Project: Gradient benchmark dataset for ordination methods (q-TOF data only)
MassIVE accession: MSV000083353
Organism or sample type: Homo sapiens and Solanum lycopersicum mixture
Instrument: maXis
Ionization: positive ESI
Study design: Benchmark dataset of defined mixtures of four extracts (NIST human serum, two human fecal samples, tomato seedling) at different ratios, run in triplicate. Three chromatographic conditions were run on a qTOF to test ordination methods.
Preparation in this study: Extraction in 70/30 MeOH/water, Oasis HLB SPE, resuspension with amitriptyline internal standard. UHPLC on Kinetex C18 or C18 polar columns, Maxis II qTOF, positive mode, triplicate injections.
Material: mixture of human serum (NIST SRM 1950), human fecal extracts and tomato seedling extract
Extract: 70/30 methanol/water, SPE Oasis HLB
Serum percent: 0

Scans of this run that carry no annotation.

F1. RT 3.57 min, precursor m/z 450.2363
128.0694 20
147.1171 3
156.1012 3
161.1319 4
250.1083 4
255.2083 5
273.2208 5
287.1985 4
310.1321 5
325.1534 100
326.1558 19
429.3240 3
430.3309 100
431.3352 40
432.3382 5
448.3402 8
450.2389 6

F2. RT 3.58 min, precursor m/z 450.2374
128.0688 4
250.1077 5
251.1177 5
273.2195 3
310.1309 6
325.1545 100
326.1585 19
430.3308 44
431.3333 19
450.2375 4

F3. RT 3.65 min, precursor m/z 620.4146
269.9369 4
289.9413 5
290.9274 4
331.9539 11
351.9603 7
353.9568 4
373.9630 5
393.9706 22
395.9672 4
413.9769 14
415.9726 13
455.9886 21
457.9836 7
475.9930 22
477.9890 37
540.0062 100
541.0078 8
558.0169 33

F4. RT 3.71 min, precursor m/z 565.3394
242.1171 5
255.1488 9
287.1753 7
299.1747 5
300.1795 14
315.1695 100
316.1695 19
412.2640 20
422.2440 65
423.2504 43
424.2581 13
425.2568 8
440.2553 10
441.2600 16
442.2760 6
547.3337 12
548.3311 6
563.3461 6

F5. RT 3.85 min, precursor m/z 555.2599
177.0550 3
181.0810 3
182.0989 2
213.1371 5
273.0213 3
282.0750 3
331.1421 2
370.1919 2
402.1709 3
423.2111 2
438.2097 2
481.2266 3
495.2438 4
496.2387 3
500.2171 3
511.2551 5
553.2412 8
555.2568 100

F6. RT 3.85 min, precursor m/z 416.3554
95.0874 6
109.0110 6
122.0628 8
122.1067 5
143.0881 5
161.1344 14
162.1355 6
168.0991 8
171.0573 7
173.1382 6
181.0487 8
230.1141 7
255.1059 6
273.2217 8
387.0857 5
399.3373 5
414.3263 9
416.3503 100

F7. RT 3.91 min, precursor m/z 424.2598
119.0517 4
135.1006 4
196.0964 3
201.0575 3
212.1295 8
225.1380 13
226.1448 4
229.1517 4
241.1690 3
262.0896 3
285.1616 45
286.1605 11
299.1732 30
300.1824 100
301.1872 35
339.2258 6
408.2532 4
424.2590 11

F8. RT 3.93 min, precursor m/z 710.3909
129.0994 4
180.1032 4
188.0737 4
293.1281 8
293.1817 4
294.1396 5
343.1667 6
347.1054 5
442.2320 4
458.2034 6
460.2180 14
461.2093 6
511.2676 5
585.3046 52
586.3090 14
708.3624 6
708.3973 8
710.3948 100

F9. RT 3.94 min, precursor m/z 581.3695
297.1609 20
298.1634 14
299.1702 22
300.1780 10
301.1522 8
329.1854 7
350.2175 8
394.2124 9
408.2316 10
422.2432 100
423.2504 77
424.2619 48
425.2551 19
547.3345 27
548.3319 10
549.3425 28
550.3488 13
579.3491 9

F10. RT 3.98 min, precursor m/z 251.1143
134.0454 48
135.0481 5
165.0223 15
167.0239 5
182.0494 100
183.0514 7
184.0444 3
194.0498 8

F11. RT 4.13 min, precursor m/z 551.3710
299.1748 47
300.1820 95
301.1894 68
302.1933 12
424.2594 9
425.2654 14
426.2743 100
427.2777 28
428.2797 3
549.3442 14

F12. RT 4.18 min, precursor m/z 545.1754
133.0661 21
181.0882 9
245.0425 11
257.0444 23
269.0441 22
299.1749 15
300.1823 29
377.1045 58
378.1093 16
389.1023 75
390.1006 28
407.1100 15
509.1609 100
510.1662 43
527.1687 45
528.1804 16
543.3333 8
545.1792 58
